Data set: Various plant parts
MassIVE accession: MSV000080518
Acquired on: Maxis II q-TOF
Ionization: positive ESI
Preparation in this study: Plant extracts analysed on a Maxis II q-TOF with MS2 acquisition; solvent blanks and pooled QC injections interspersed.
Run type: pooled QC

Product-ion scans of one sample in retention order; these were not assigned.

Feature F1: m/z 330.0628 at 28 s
330.058 35; 295.103 66; 259.082 9; 247.081 9; 215.144 19; 187.149 11; 174.150 11; 163.059 25; 145.050 49; 133.050 100; 127.038 15; 115.039 22; 97.028 34; 85.028 31

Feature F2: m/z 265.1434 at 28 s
265.141 11; 180.088 7; 177.056 6; 163.060 7; 145.050 20; 139.057 10; 138.056 100; 128.119 8; 127.040 4; 122.070 4; 85.028 6

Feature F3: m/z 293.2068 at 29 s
277.229 6; 259.083 12; 217.070 5; 206.155 5; 199.061 10; 129.122 26; 128.119 100; 112.039 9; 111.044 6

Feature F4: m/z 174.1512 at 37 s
174.149 100; 160.973 6; 151.976 1; 150.976 24; 132.964 1

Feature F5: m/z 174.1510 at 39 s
174.150 100; 160.972 5; 151.975 1; 150.975 25; 132.965 1

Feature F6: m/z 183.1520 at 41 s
183.150 41; 159.968 8; 157.144 7; 156.139 100; 141.959 22; 131.975 4; 113.964 7; 97.966 4; 85.068 5; 72.081 33

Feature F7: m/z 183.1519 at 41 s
183.150 38; 159.969 10; 157.144 9; 156.139 100; 141.959 21; 113.963 5; 97.970 5; 72.936 4; 72.081 41

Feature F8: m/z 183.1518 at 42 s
183.150 41; 159.970 10; 157.142 6; 156.138 100; 141.960 16; 113.965 6; 97.967 5; 72.080 39

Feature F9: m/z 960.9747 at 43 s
960.964 100; 957.973 4; 955.412 3; 950.625 3; 876.915 4; 872.494 4; 835.353 3; 825.906 3; 774.593 3; 517.162 3; 514.931 4; 349.228 4; 297.114 2; 99.891 6

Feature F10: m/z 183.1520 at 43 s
183.151 41; 159.968 11; 157.142 5; 156.139 100; 141.959 14; 113.965 6; 97.969 6; 85.064 5; 72.081 39

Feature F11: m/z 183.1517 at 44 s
183.150 35; 159.968 9; 157.141 7; 156.139 100; 141.958 17; 131.974 5; 113.963 5; 97.969 4; 85.065 6; 72.081 36

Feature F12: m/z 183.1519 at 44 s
183.149 36; 159.969 11; 157.142 8; 156.139 100; 141.959 19; 113.964 5; 97.968 6; 85.067 5; 72.080 40

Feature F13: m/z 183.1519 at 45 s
183.150 57; 159.971 13; 157.142 13; 156.139 100; 141.959 22; 113.965 8; 97.969 8; 85.066 3; 72.937 5; 72.081 39

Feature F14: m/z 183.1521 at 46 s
183.150 44; 159.970 25; 157.142 10; 156.139 100; 141.959 23; 131.976 6; 113.964 3; 97.968 9; 85.064 5; 72.081 49

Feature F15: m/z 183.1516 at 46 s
183.150 36; 159.970 15; 157.141 8; 156.139 100; 141.959 29; 131.974 6; 113.964 4; 97.970 6; 85.064 3; 72.943 3; 72.080 43

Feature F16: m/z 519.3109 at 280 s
519.308 53; 462.232 7; 461.232 37; 443.219 11; 383.213 14; 355.193 18; 295.171 100; 280.186 9; 279.175 53; 262.172 8; 261.168 47; 253.121 8; 171.115 11; 105.032 11

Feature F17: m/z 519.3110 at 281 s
519.304 69; 462.233 13; 461.234 51; 443.222 8; 401.210 9; 383.201 7; 355.192 24; 296.172 10; 295.171 100; 279.176 40; 267.175 10; 262.172 10; 261.165 51; 105.034 8

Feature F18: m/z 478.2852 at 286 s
356.194 4; 355.191 17; 313.181 4; 296.174 23; 295.171 100; 277.160 4; 267.176 4

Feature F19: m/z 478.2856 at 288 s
356.195 4; 355.191 16; 313.181 3; 296.174 22; 295.171 100; 277.160 3; 267.175 4

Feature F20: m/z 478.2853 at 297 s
383.221 3; 356.192 4; 355.191 18; 313.179 4; 296.173 24; 295.171 100; 277.159 3; 267.175 4

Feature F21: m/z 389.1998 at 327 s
389.199 50; 331.189 100; 313.181 13; 311.164 22; 291.120 15; 257.152 14; 231.107 13; 227.141 16; 203.145 25; 161.097 13; 149.095 23; 149.023 21; 143.089 16; 95.084 14

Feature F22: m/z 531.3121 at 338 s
531.307 63; 472.241 27; 471.238 50; 454.227 15; 453.296 12; 452.220 18; 391.198 30; 390.200 100; 313.172 18; 312.168 17; 296.181 21; 295.171 36; 161.103 14; 141.091 12

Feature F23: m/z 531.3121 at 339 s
472.238 23; 471.227 29; 452.216 17; 409.204 16; 391.211 22; 390.200 100; 389.202 60; 313.177 18; 295.168 89; 292.137 16; 217.126 17; 149.105 20; 109.066 18; 105.031 15

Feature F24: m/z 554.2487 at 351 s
554.244 73; 455.192 6; 454.194 29; 453.189 100; 395.174 4; 394.172 19; 393.165 75; 393.109 3; 365.169 6; 333.147 13; 311.168 6

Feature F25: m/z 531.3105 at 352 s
531.308 31; 390.202 19; 371.186 11; 353.174 13; 313.182 11; 312.166 13; 311.164 100; 295.169 62; 294.156 11; 293.154 47; 283.169 14; 277.160 11; 275.137 28; 265.161 25

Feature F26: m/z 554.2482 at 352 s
554.243 64; 493.219 5; 455.191 3; 454.193 28; 453.188 100; 395.169 4; 394.172 17; 393.168 76; 365.172 9; 333.145 11

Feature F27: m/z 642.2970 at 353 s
642.291 54; 540.257 11; 522.248 20; 420.215 16; 402.206 12; 399.216 17; 339.197 20; 298.189 12; 297.186 49; 280.178 19; 279.175 94; 269.191 18; 251.180 28; 124.040 100

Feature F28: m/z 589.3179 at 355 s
589.315 100; 433.216 20; 373.196 23; 315.197 23; 313.179 28; 293.154 36; 281.157 27; 277.148 19; 275.130 22; 235.154 29; 168.074 20; 157.996 29; 116.107 19; 91.057 19

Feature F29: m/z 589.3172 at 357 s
589.311 100; 587.352 15; 319.149 18; 311.159 25; 299.225 16; 286.186 17; 273.189 21; 249.177 15; 229.165 15; 121.030 32; 116.053 15; 114.095 18; 108.078 15; 84.086 16

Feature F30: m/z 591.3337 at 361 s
473.254 54; 433.222 100; 368.188 27; 331.189 40; 327.164 25; 295.171 24; 285.191 35; 257.184 22; 255.175 26; 249.133 24; 229.164 28; 201.132 28; 97.101 21; 81.069 20

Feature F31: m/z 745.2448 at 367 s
707.224 10; 706.214 32; 705.210 34; 704.309 5; 704.213 100; 646.187 18; 645.194 13; 644.190 57; 585.182 5; 584.174 14; 524.149 4; 521.162 4; 464.125 7; 461.137 4

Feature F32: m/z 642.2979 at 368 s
642.290 46; 540.258 12; 522.247 18; 480.238 11; 420.216 16; 402.206 14; 399.216 18; 339.196 22; 297.186 52; 280.178 20; 279.176 96; 269.191 20; 251.180 30; 124.040 100

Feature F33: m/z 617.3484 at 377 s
496.236 15; 495.237 65; 393.210 14; 339.196 16; 313.181 23; 297.186 43; 295.170 14; 294.161 11; 293.154 100; 279.174 29; 275.146 13; 124.039 97; 105.033 36; 83.049 12

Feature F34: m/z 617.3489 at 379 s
496.244 13; 495.237 48; 393.207 12; 313.180 25; 311.165 7; 297.187 24; 295.171 10; 294.160 10; 293.154 79; 279.173 9; 275.144 9; 124.040 100; 105.033 30; 83.048 17

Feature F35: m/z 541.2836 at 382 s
394.205 4; 393.206 10; 311.161 3; 294.157 20; 293.155 100; 275.143 13; 265.161 9; 247.150 4; 153.074 8; 152.071 14; 134.061 8; 83.049 15

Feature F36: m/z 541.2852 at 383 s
393.206 12; 375.199 4; 311.165 4; 295.162 3; 294.157 25; 293.154 100; 275.143 12; 265.164 9; 247.150 5; 152.071 4; 134.063 4; 83.049 11

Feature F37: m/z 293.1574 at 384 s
293.156 100; 277.180 15; 276.147 4; 275.143 15; 265.159 17; 247.151 13; 238.142 5; 237.122 6; 232.133 5; 221.119 10; 217.161 6; 207.116 6; 203.107 15; 161.096 49

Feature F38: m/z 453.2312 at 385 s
393.204 3; 353.169 3; 295.165 4; 294.157 24; 293.154 100; 275.145 17; 265.161 16; 251.146 3; 247.149 6; 83.050 13

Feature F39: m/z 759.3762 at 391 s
759.382 44; 670.316 91; 462.236 23; 461.234 25; 415.207 22; 373.197 30; 355.190 75; 313.182 36; 295.171 100; 249.161 21; 239.177 22; 197.120 39; 124.040 21; 105.034 59

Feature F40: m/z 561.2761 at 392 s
501.246 14; 381.209 13; 354.183 13; 353.174 38; 311.165 35; 294.157 25; 293.155 100; 283.169 22; 265.159 42; 263.143 45; 251.144 20; 235.150 20; 223.149 12; 221.132 11

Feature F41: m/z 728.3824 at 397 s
728.375 68; 672.327 14; 671.323 46; 670.322 100; 646.657 8; 583.244 25; 568.301 20; 540.281 11; 476.202 9; 311.175 9; 297.190 10; 295.159 8; 124.040 35; 106.027 10

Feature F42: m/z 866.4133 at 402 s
866.410 34; 809.351 52; 808.350 100; 749.330 18; 748.328 31; 626.296 11; 584.281 8; 566.276 8; 478.223 11; 418.196 11; 355.192 10; 295.172 13; 124.040 10; 105.033 10

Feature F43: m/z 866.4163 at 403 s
810.346 10; 809.364 35; 808.352 100; 748.340 31; 628.296 6; 626.288 8; 566.273 8; 506.254 6; 488.241 6; 418.197 10; 295.169 13; 277.164 11; 124.039 16; 105.034 11

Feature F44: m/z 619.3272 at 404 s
545.311 100; 445.256 28; 427.260 12; 397.234 25; 315.195 27; 297.188 92; 293.151 23; 279.178 38; 269.188 28; 253.163 14; 209.133 12; 191.108 16; 173.099 27; 83.050 19

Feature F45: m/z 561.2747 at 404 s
427.211 13; 367.189 29; 353.176 26; 311.165 31; 294.157 24; 293.154 100; 283.169 16; 275.143 13; 265.160 43; 263.144 46; 251.144 19; 247.150 16; 235.149 20; 223.148 12

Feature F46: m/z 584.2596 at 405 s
584.255 68; 524.227 24; 523.229 100; 509.208 12; 487.230 4; 463.209 6; 311.168 11; 293.156 17; 265.158 6; 264.146 7; 263.143 14; 251.144 8; 235.150 5; 221.135 7

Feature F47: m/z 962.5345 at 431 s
474.257 5; 473.254 20; 395.221 3; 355.192 4; 314.184 22; 313.182 100; 295.170 14; 267.176 4

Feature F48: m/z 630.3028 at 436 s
630.294 22; 571.278 7; 570.276 34; 569.272 100; 510.253 15; 509.252 41; 421.197 3

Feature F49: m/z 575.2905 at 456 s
381.206 15; 353.175 17; 311.165 32; 294.159 20; 293.154 100; 283.170 16; 265.159 45; 263.144 47; 251.144 24; 247.150 14; 235.148 23; 223.149 16; 221.133 12; 173.098 15

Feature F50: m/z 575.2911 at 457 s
381.206 16; 367.190 13; 353.175 22; 311.165 30; 294.159 22; 293.155 100; 283.170 18; 265.160 48; 263.144 51; 251.143 24; 247.149 13; 235.148 20; 223.148 16; 173.097 14

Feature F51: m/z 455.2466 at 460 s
381.208 24; 311.162 15; 294.157 28; 293.155 100; 281.155 12; 275.144 15; 265.159 32; 264.145 12; 263.143 78; 251.145 22; 247.151 18; 223.150 14; 219.117 12; 107.049 16

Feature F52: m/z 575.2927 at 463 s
381.207 17; 367.191 14; 353.175 23; 311.165 33; 294.158 22; 293.155 100; 283.170 18; 275.144 13; 265.160 48; 263.145 49; 251.144 23; 247.149 14; 235.149 21; 223.149 15

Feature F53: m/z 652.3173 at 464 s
416.185 20; 381.205 23; 311.164 23; 294.158 19; 293.154 100; 281.154 14; 265.160 43; 263.144 63; 251.144 19; 247.149 17; 235.148 27; 223.149 14; 173.097 13; 124.040 60

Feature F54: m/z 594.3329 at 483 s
518.281 31; 517.279 100; 515.264 33; 475.232 28; 373.200 28; 355.191 21; 314.184 23; 313.181 98; 295.170 90; 285.186 43; 267.175 73; 229.159 22; 225.128 22; 161.097 28

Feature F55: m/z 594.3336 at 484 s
518.283 30; 517.279 100; 373.201 24; 355.191 21; 331.191 20; 314.184 17; 313.180 81; 295.170 74; 285.186 35; 277.159 18; 267.175 65; 239.143 16; 225.128 19; 161.097 22

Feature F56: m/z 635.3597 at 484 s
517.281 100; 516.261 20; 515.269 37; 475.238 46; 355.188 33; 331.189 22; 313.182 60; 297.186 35; 295.168 36; 285.185 32; 277.161 32; 267.175 61; 257.201 30; 183.121 26

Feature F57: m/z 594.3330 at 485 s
518.282 31; 517.280 100; 373.202 20; 355.191 21; 331.191 17; 314.185 19; 313.180 83; 295.170 73; 285.185 40; 277.159 19; 267.175 63; 229.160 17; 225.129 17; 161.097 22

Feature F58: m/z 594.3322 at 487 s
518.285 32; 517.278 92; 515.262 20; 475.233 27; 373.201 24; 355.192 28; 313.181 96; 296.172 25; 295.170 100; 285.186 40; 267.176 65; 249.165 20; 239.146 21; 161.097 29

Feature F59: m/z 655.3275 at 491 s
537.247 100; 475.234 71; 337.184 25; 313.180 58; 295.171 82; 285.188 31; 277.159 31; 267.177 40; 265.157 33; 239.150 27; 235.148 30; 223.153 22; 173.097 23; 105.033 40

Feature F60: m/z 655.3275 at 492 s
537.248 60; 475.231 84; 314.184 33; 313.179 42; 295.170 98; 285.189 36; 277.163 27; 267.170 24; 265.158 33; 247.153 28; 243.138 27; 229.118 27; 173.100 30; 105.034 100

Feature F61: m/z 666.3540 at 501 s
530.286 9; 529.276 33; 469.259 14; 441.228 13; 399.215 8; 381.207 19; 311.167 20; 293.155 28; 283.169 8; 265.161 8; 246.159 8; 245.155 51; 176.116 13; 175.113 100

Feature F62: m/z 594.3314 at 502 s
518.281 36; 517.279 91; 475.233 36; 373.204 34; 355.193 28; 313.180 85; 296.174 24; 295.170 100; 285.183 37; 267.175 97; 249.165 22; 229.159 25; 229.124 22; 225.126 22

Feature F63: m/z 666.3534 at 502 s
530.285 10; 529.276 27; 469.257 20; 441.225 15; 399.215 11; 381.206 21; 311.164 26; 294.157 7; 293.155 30; 283.171 10; 265.158 12; 245.155 60; 176.115 10; 175.112 100

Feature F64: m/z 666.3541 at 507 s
529.281 30; 469.258 20; 441.225 12; 399.218 15; 381.206 23; 353.176 9; 311.164 23; 293.153 35; 283.168 10; 265.160 11; 246.158 9; 245.155 57; 176.117 17; 175.113 100

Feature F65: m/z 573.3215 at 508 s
453.225 32; 355.241 27; 314.175 23; 313.180 58; 299.203 100; 295.170 89; 281.189 84; 277.158 24; 271.210 40; 253.199 25; 225.162 25; 159.112 23; 105.049 28; 105.032 87

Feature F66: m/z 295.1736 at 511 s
295.170 100; 280.141 12; 267.183 13; 253.132 14; 251.149 11; 240.107 13; 225.123 15; 216.946 10; 207.120 12; 199.118 9; 173.096 17; 161.095 10; 157.097 14; 147.049 14

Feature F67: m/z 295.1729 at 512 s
280.145 52; 278.158 97; 277.163 72; 267.172 47; 263.143 61; 253.123 70; 239.103 53; 237.133 98; 235.113 98; 173.060 48; 171.076 47; 161.091 92; 161.061 100; 128.065 87

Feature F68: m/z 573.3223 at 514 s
453.227 7; 395.234 9; 355.191 7; 337.181 7; 331.195 8; 314.184 6; 313.184 23; 296.172 9; 295.169 100; 277.157 10; 267.174 9; 239.106 6; 237.128 7; 105.037 7

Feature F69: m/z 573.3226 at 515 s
573.320 24; 456.247 8; 455.244 14; 453.233 9; 355.192 22; 337.176 14; 331.190 10; 313.183 24; 295.170 100; 277.161 12; 267.173 12; 239.142 11; 159.083 12; 105.035 8

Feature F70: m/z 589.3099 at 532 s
411.217 10; 312.168 22; 311.165 100; 294.158 12; 293.154 69; 283.170 16; 275.143 16; 266.162 8; 265.159 34; 263.144 13; 251.144 11; 247.150 14; 161.097 9; 83.049 12

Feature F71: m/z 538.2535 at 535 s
538.250 61; 478.227 7; 477.228 34; 439.202 7; 438.199 22; 437.193 100; 378.176 5; 377.174 28; 357.186 6; 349.183 12; 327.193 7; 313.184 4; 295.170 14; 267.175 10

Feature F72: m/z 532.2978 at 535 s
395.223 4; 356.195 5; 355.192 17; 338.184 4; 337.181 16; 314.184 5; 313.181 20; 296.174 20; 295.172 100; 277.160 18; 267.176 16; 253.123 4; 249.165 4; 237.129 6

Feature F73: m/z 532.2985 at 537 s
395.223 4; 356.195 4; 355.192 16; 337.181 15; 314.184 4; 313.181 18; 296.174 18; 295.172 100; 278.164 4; 277.160 16; 267.176 14; 249.165 4; 237.129 6; 225.129 4

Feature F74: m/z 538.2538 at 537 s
538.250 60; 478.229 8; 477.225 34; 438.197 33; 437.194 100; 395.182 8; 378.179 6; 377.172 28; 357.189 9; 349.177 13; 296.173 6; 295.171 10; 267.176 9; 173.096 6

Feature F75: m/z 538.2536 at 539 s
538.251 62; 478.225 12; 477.224 29; 438.197 24; 437.193 100; 378.176 8; 377.171 25; 357.189 8; 350.183 5; 349.177 7; 327.200 4; 297.180 4; 295.170 9; 267.175 15

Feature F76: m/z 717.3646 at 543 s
657.325 5; 418.226 22; 417.227 100; 358.216 4; 357.209 15; 339.199 4; 313.184 7; 297.183 18; 295.171 14; 279.174 6; 251.181 8; 159.120 5; 143.084 8; 124.042 6

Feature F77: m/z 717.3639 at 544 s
657.336 6; 535.296 4; 419.237 4; 418.226 22; 417.227 100; 357.209 15; 339.196 11; 298.190 8; 297.188 15; 295.168 8; 279.176 16; 251.180 5; 209.115 5; 179.102 4

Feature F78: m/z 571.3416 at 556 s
569.248 24; 553.423 19; 313.176 85; 300.206 15; 296.173 20; 295.172 100; 277.157 23; 267.173 40; 259.149 17; 249.167 21; 217.117 21; 163.109 22; 121.030 17; 119.089 16

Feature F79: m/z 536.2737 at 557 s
536.270 24; 437.220 4; 436.217 28; 435.214 100; 417.202 3; 335.162 15; 295.168 5

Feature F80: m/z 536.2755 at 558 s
536.269 22; 437.218 5; 436.218 30; 435.215 100; 336.168 3; 335.162 13; 313.179 3; 296.172 4; 295.170 14; 267.174 3

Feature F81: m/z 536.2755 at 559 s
536.271 25; 437.221 4; 436.217 26; 435.214 100; 355.190 4; 337.179 4; 335.161 12; 313.181 5; 296.174 9; 295.170 26; 277.159 4; 267.175 4

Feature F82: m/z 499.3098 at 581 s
499.305 100; 314.185 13; 313.182 46; 296.173 4; 295.168 16; 285.185 4; 277.157 5; 267.171 8; 251.142 8; 249.167 5; 225.130 6; 207.113 3; 159.083 3; 151.111 8

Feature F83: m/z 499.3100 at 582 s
499.305 100; 314.182 12; 313.182 60; 295.169 17; 277.164 6; 267.176 7; 253.123 7; 251.147 6; 249.161 6; 225.129 5; 211.111 5; 209.094 7; 197.097 7; 151.112 13

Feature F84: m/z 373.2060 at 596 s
314.183 18; 313.180 100; 296.172 13; 295.171 53; 277.158 9; 271.133 7; 267.174 11; 253.126 10; 199.112 9; 189.093 13; 187.110 5; 173.095 6; 161.096 14; 159.080 8

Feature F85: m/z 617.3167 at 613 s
617.310 16; 517.253 17; 329.176 12; 312.168 20; 311.165 100; 294.153 10; 293.155 44; 283.170 16; 275.142 13; 265.158 25; 247.150 12; 237.163 11; 149.098 10; 107.049 11

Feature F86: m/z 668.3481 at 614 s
529.280 12; 415.191 15; 381.205 42; 311.165 34; 294.159 22; 293.154 100; 283.168 12; 275.146 10; 265.158 34; 263.145 26; 251.145 17; 235.149 16; 223.148 10; 173.096 10

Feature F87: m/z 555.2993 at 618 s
555.294 100; 355.191 10; 343.152 10; 325.143 9; 314.182 16; 313.179 93; 295.171 30; 267.175 18; 267.138 22; 253.123 42; 178.132 11; 177.128 75; 149.096 9; 107.048 30

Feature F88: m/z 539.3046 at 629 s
539.301 22; 314.182 19; 313.180 100; 296.172 5; 295.169 19; 267.174 10; 255.131 5; 253.120 7; 251.144 9; 249.169 6; 239.103 4; 211.113 4; 207.115 4; 149.095 6

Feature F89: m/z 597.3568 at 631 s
460.242 19; 459.235 47; 399.222 43; 311.162 100; 293.152 61; 283.170 23; 275.142 30; 265.162 46; 247.147 20; 237.163 25; 199.119 25; 161.095 27; 149.097 48; 107.048 46

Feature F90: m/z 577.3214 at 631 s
460.243 33; 459.238 100; 400.215 15; 399.217 62; 311.162 61; 297.185 25; 294.156 22; 293.155 85; 283.169 15; 265.159 24; 237.162 20; 227.107 20; 149.096 52; 107.050 29

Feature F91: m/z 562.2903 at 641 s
562.286 66; 502.262 7; 501.260 18; 397.191 4; 396.189 22; 395.183 100; 353.173 3; 336.167 12; 335.162 58; 307.170 5
